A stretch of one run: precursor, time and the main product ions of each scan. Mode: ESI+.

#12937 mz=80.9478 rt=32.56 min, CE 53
53.9980: 126, 54.0343: 1000, 59.0675: 48, 78.9995: 63, 79.1025: 54

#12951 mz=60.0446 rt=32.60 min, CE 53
59.5130: 14, 60.0448: 1000, 60.0812: 257

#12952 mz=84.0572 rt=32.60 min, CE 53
52.6553: 233, 56.0499: 1000, 67.0704: 285, 68.4572: 269

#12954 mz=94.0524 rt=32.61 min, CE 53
61.8699: 1000

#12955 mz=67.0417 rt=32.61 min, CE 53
55.4379: 826, 58.1773: 828, 61.6705: 1000

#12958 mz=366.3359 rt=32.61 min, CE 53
52.4448: 658, 54.2010: 591, 61.5366: 551, 65.4594: 662, 67.0544: 761
70.3080: 630, 366.3347: 1000

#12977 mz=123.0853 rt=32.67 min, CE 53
67.9190: 83, 80.0496: 131, 95.0690: 115, 123.0857: 1000

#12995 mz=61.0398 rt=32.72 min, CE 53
51.2056: 27, 51.5414: 22, 53.1107: 23, 61.0400: 1000

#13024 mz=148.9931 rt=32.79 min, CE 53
59.0677: 612, 69.0479: 595, 91.9484: 1000, 91.9534: 972

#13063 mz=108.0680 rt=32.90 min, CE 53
53.1725: 939, 60.3613: 879, 76.9085: 1000, 88.8588: 949, 102.0413: 973

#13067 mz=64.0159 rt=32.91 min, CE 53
55.8586: 1000

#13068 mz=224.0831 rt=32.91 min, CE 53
55.9349: 208, 56.9427: 960, 72.9373: 1000, 91.9499: 387, 113.9639: 387
125.0157: 745, 212.7715: 186

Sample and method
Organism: Rattus norvegicus
Mass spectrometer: Thermo Q Exactive Orbitrap
Sample: treatment: fluoxetine; material: serum; health: chronic social isolation (depression model); time: 3 weeks treatment; dose: 15 mg/kg/day; chromatography: HILIC; SeQuant ZIC-HILIC (150 x 2.1mm,5um)
Data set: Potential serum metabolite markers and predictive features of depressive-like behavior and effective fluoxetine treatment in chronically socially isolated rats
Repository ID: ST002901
